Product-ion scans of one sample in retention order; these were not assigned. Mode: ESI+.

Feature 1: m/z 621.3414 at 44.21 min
(149.036,1)
(161.096,1)
(173.036,1)
(213.164,1)
(215.143,2)
(223.051,2)
(225.067,10)
(229.099,7)
(239.083,9)
(271.205,4)
(279.114,3)
(281.130,3)
(285.161,1)
(295.145,1)
(335.177,3)
(337.192,6)
(351.208,1)
(415.180,20)
(433.153,2)
(453.122,3)
(509.184,7)
(565.294,1)
(621.348,100)

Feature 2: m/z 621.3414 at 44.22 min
(161.036,5)
(173.006,3)
(225.035,17)
(229.094,9)
(239.048,17)
(241.225,4)
(271.174,7)
(279.125,4)
(281.165,4)
(295.188,4)
(335.186,9)
(337.241,13)
(351.322,4)
(415.222,100)
(416.207,8)
(433.232,5)
(509.255,23)
(565.338,65)
(603.611,3)

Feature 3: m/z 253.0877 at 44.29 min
(123.094,7)
(124.986,4)
(137.061,4)
(138.108,9)
(151.041,9)
(168.902,6)
(176.787,6)
(178.170,4)
(179.162,8)
(180.096,4)
(189.162,3)
(192.951,60)
(195.051,88)
(196.204,23)
(197.078,10)
(207.170,8)
(210.929,81)
(217.142,14)
(225.234,6)
(235.097,100)
(236.130,18)

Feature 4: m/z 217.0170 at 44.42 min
(111.072,19)
(114.929,8)
(129.062,9)
(155.055,40)
(156.106,7)
(157.042,100)
(157.928,4)
(173.014,61)
(175.101,4)
(176.108,13)
(181.078,6)
(188.094,5)
(189.190,7)
(198.144,5)
(199.129,81)
(200.142,18)

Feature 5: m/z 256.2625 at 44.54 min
(86.077,7)
(88.096,12)
(95.129,6)
(102.140,25)
(109.080,10)
(111.079,4)
(122.038,5)
(123.131,5)
(124.049,4)
(131.099,5)
(137.006,8)
(138.079,19)
(144.069,8)
(153.101,5)
(156.163,11)
(158.104,7)
(168.079,6)
(171.977,10)
(177.172,4)
(181.207,10)
(184.016,9)
(193.099,7)
(196.158,27)
(198.189,12)
(205.236,9)
(210.122,23)
(211.161,17)
(214.230,8)
(215.070,10)
(221.198,23)
(225.161,4)
(227.160,9)
(228.231,9)
(238.197,93)
(239.141,100)
(240.150,15)

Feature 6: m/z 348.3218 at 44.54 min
(92.082,2)
(138.818,2)
(158.198,2)
(192.944,2)
(202.923,2)
(228.767,2)
(271.192,2)
(348.323,100)

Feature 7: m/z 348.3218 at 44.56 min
(100.056,5)
(137.049,11)
(138.090,8)
(140.994,7)
(146.083,7)
(149.108,13)
(150.124,4)
(152.042,10)
(156.180,16)
(163.070,5)
(165.098,7)
(178.085,15)
(181.971,5)
(192.159,3)
(194.160,14)
(196.084,5)
(198.210,4)
(210.143,9)
(216.164,5)
(217.216,6)
(229.045,11)
(236.214,6)
(250.083,5)
(266.189,5)
(278.267,13)
(281.004,5)
(288.115,15)
(290.197,12)
(291.255,6)
(300.260,13)
(305.339,14)
(306.281,4)
(307.331,10)
(320.776,10)
(330.273,100)
(331.238,78)

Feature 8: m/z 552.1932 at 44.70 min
(221.098,6)
(297.164,4)
(355.120,4)
(371.077,100)
(445.142,44)
(462.889,4)
(464.019,3)
(470.348,15)
(491.525,4)
(492.532,4)
(494.492,3)
(517.610,5)
(533.536,8)
(534.432,15)
(535.474,22)

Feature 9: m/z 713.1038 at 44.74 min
(147.065,28)
(148.065,4)
(149.045,58)
(150.045,6)
(151.041,8)
(162.956,4)
(167.054,4)
(184.073,32)
(221.084,34)
(222.085,7)
(223.080,11)
(225.042,6)
(239.094,9)
(281.050,7)
(282.054,5)
(283.047,5)
(299.062,4)
(329.007,4)
(400.983,12)
(401.982,8)
(402.982,18)
(418.996,5)
(420.991,5)
(460.951,12)
(461.951,9)
(462.949,29)
(534.968,21)
(535.971,22)
(536.967,100)

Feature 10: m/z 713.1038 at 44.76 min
(184.037,7)
(221.016,20)
(222.166,5)
(223.088,8)
(355.116,4)
(357.159,4)
(401.147,3)
(403.053,5)
(415.170,7)
(416.199,4)
(417.164,8)
(489.070,6)
(490.064,8)
(491.111,24)
(537.032,12)
(549.049,6)
(550.209,12)
(551.103,31)
(589.727,4)
(623.181,11)
(624.135,10)
(625.080,100)
(653.481,7)
(654.629,17)
(694.737,4)
(695.633,10)
(696.459,6)

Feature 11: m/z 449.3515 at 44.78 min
(82.996,10)
(84.049,5)
(86.043,18)
(99.043,28)
(100.046,15)
(123.035,5)
(137.126,4)
(141.006,90)
(142.068,81)
(143.105,17)
(148.925,11)
(149.984,5)
(151.082,7)
(166.988,9)
(168.023,6)
(169.110,4)
(271.156,4)
(288.332,7)
(289.328,32)
(290.135,56)
(291.131,49)
(307.173,24)
(308.163,98)
(309.158,100)
(375.430,4)
(387.441,3)
(389.195,9)
(391.384,9)
(393.274,8)
(403.693,6)
(407.346,4)
(413.413,12)
(430.386,5)
(431.387,77)
(432.481,7)
(433.213,6)

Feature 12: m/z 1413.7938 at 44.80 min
(696.361,23)
(901.719,24)
(1266.867,100)
(1267.841,75)
(1268.891,20)

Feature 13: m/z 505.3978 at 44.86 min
(125.971,89)
(127.892,92)
(238.878,100)
(275.871,82)
(285.740,96)
(305.851,84)
(371.698,86)
(451.082,84)

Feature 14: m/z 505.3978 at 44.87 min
(137.073,5)
(299.263,6)
(311.309,5)
(335.272,8)
(365.344,6)
(370.779,4)
(377.664,5)
(408.427,5)
(417.176,5)
(420.326,6)
(445.500,10)
(446.473,8)
(448.461,8)
(449.397,5)
(461.332,5)
(464.456,4)
(487.431,100)
(488.480,19)
(492.040,5)
(497.097,11)

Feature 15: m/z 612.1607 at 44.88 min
(147.065,51)
(149.045,100)
(167.055,8)
(207.032,3)
(221.084,15)
(223.064,18)
(225.042,5)
(239.094,4)
(266.998,3)
(281.051,37)
(299.061,17)
(341.017,18)
(355.069,35)
(359.028,9)
(400.984,49)
(418.994,11)
(458.971,11)
(475.002,37)

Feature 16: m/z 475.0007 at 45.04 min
(210.002,4)
(219.263,5)
(228.215,7)
(251.204,5)
(255.127,5)
(329.268,5)
(333.308,6)
(337.368,8)
(339.289,5)
(352.390,4)
(357.271,4)
(363.223,16)
(373.728,4)
(376.263,8)
(386.823,6)
(400.391,4)
(401.378,6)
(403.251,4)
(409.414,4)
(414.397,6)
(415.380,10)
(416.316,7)
(417.322,32)
(418.274,45)
(419.254,57)
(429.306,7)
(432.510,4)
(433.358,4)
(439.432,8)
(446.102,5)
(456.452,42)
(457.473,100)
(458.259,21)
(459.008,61)
(460.008,23)
(466.002,15)

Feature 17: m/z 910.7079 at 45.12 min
(282.990,13)
(284.025,8)
(284.985,12)
(285.890,5)
(309.300,4)
(368.188,5)
(464.255,5)
(514.835,4)
(525.257,7)
(589.338,5)
(602.311,4)
(625.263,5)
(626.444,9)
(627.485,13)
(628.504,6)
(646.840,5)
(647.626,6)
(648.587,39)
(649.514,31)
(650.567,100)
(651.679,15)
(668.567,10)
(700.509,18)
(717.339,6)
(741.756,5)
(752.747,4)
(782.401,6)
(826.531,8)
(851.573,7)
(852.607,23)
(859.759,5)
(870.658,7)
(878.500,5)
(882.425,6)
(892.750,24)
(893.772,20)

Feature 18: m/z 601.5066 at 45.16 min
(203.094,4)
(269.229,5)
(270.310,6)
(313.268,52)
(314.264,100)
(315.274,50)
(583.443,8)

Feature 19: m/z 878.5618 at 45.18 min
(286.982,100)
(305.074,4)
(469.509,3)
(509.414,5)
(599.683,4)
(605.633,7)
(623.357,10)
(679.564,5)
(738.551,3)
(758.617,3)
(791.631,14)
(818.562,10)
(819.826,16)
(833.541,5)
(842.780,3)
(843.680,4)
(860.700,22)
(861.727,18)

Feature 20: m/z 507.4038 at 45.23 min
(195.123,3)
(252.965,5)
(385.278,3)
(405.476,3)
(409.300,7)
(433.304,3)
(435.327,3)
(446.698,4)
(447.488,13)
(448.530,6)
(449.422,7)
(450.103,8)
(451.281,4)
(461.498,4)
(471.499,5)
(472.396,3)
(488.519,5)
(489.465,100)
(490.435,16)
(498.271,5)

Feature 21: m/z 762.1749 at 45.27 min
(183.970,100)
(184.976,14)
(378.357,5)
(496.332,7)
(577.518,36)
(621.420,7)
(622.797,6)
(701.501,8)
(702.574,7)
(703.478,6)
(710.056,4)
(711.070,45)
(726.027,12)
(727.123,98)
(744.549,69)

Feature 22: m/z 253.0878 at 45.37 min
(59.076,41)
(109.131,3)
(125.108,5)
(137.042,3)
(138.116,9)
(155.086,3)
(165.001,3)
(169.052,7)
(178.196,6)
(179.121,4)
(193.057,29)
(194.968,88)
(196.135,20)
(197.155,6)
(207.136,9)
(211.079,45)
(217.176,11)
(225.171,3)
(235.166,100)
(236.199,17)

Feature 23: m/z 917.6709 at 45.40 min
(469.373,59)
(470.383,100)
(471.382,57)

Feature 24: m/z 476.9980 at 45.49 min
(270.321,3)
(365.319,3)
(377.392,5)
(416.922,4)
(418.439,6)
(419.452,8)
(420.430,6)
(421.351,8)
(435.385,3)
(441.504,8)
(445.501,5)
(458.424,19)
(459.395,100)
(460.299,24)
(461.049,20)

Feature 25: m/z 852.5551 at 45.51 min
(184.008,49)
(211.168,5)
(286.922,21)
(366.257,5)
(406.432,35)
(451.328,5)
(469.430,6)
(547.443,5)
(550.476,9)
(568.418,9)
(571.522,7)
(579.666,6)
(624.273,7)
(653.739,34)
(667.841,5)
(694.010,5)
(698.675,7)
(700.732,24)
(703.629,5)
(717.567,5)
(736.477,5)
(737.675,9)
(757.459,8)
(765.627,29)
(766.534,6)
(767.605,52)
(778.737,6)
(792.892,20)
(793.634,25)
(794.996,5)
(796.330,8)
(808.417,7)
(810.705,6)
(821.156,8)
(834.700,100)
(835.478,5)

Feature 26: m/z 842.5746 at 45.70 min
(217.001,6)
(262.216,42)
(393.108,21)
(464.318,6)
(468.176,12)
(469.350,7)
(472.110,5)
(487.438,21)
(500.550,51)
(505.272,12)
(511.323,10)
(512.373,11)
(518.735,15)
(537.344,6)
(540.610,6)
(549.525,12)
(571.367,6)
(614.568,14)
(643.691,15)
(655.695,10)
(657.579,100)
(658.280,7)
(662.576,9)
(665.645,7)
(702.701,12)
(717.753,6)
(723.741,7)
(724.859,11)
(747.643,6)
(783.914,15)
(799.666,11)
(805.010,9)
(806.739,6)
(808.673,12)
(824.793,21)
(825.683,21)

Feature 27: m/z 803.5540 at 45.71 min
(203.054,6)
(204.026,5)
(219.102,100)
(220.083,81)
(221.062,21)
(561.124,3)
(729.356,4)
(730.385,10)
(784.783,4)
(785.823,12)
(786.515,32)

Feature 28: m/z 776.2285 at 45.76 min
(147.066,3)
(149.045,12)
(184.073,66)
(185.077,4)
(207.033,3)
(221.085,3)
(223.064,20)
(225.043,7)
(266.999,15)
(281.051,36)
(285.009,21)
(297.082,4)
(299.061,19)
(341.017,36)
(355.069,100)
(359.028,18)
(371.101,6)
(415.037,6)
(429.088,11)

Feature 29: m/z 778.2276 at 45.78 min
(184.039,10)
(223.083,4)
(281.030,16)
(282.031,7)
(283.027,9)
(297.135,7)
(298.059,3)
(299.035,8)
(341.017,5)
(355.075,15)
(356.074,8)
(357.100,12)
(371.108,21)
(372.109,11)
(373.114,17)
(388.952,4)
(391.166,5)
(429.102,16)
(430.145,12)
(431.122,23)
(445.146,13)
(446.161,11)
(447.145,20)
(503.141,19)
(504.209,19)
(505.148,47)
(519.174,5)
(520.232,5)
(521.187,15)
(726.945,7)
(741.232,5)
(742.431,25)
(743.249,100)

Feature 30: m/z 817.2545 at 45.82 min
(183.988,31)
(341.358,7)
(369.180,5)
(380.191,5)
(461.306,31)
(463.321,33)
(495.690,6)
(516.278,5)
(518.309,8)
(535.535,11)
(571.403,6)
(576.600,6)
(578.681,6)
(596.167,5)
(632.712,18)
(634.505,9)
(645.575,30)
(663.696,7)
(675.611,6)
(694.091,7)
(704.883,6)
(709.757,5)
(719.205,6)
(720.879,6)
(735.487,9)
(737.906,6)
(754.757,11)
(756.680,8)
(757.674,48)
(758.571,18)
(759.632,5)
(782.690,5)
(798.075,7)
(799.137,62)
(799.842,100)
(800.817,39)

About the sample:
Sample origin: Homo sapiens
Mass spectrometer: LTQ Orbitrap Velos
Sample: time: 12 hours; method: lipidomics, positive mode; material: Calu-3 2B4 cells; treatment: MERS-CoV expressing RFP infection
Data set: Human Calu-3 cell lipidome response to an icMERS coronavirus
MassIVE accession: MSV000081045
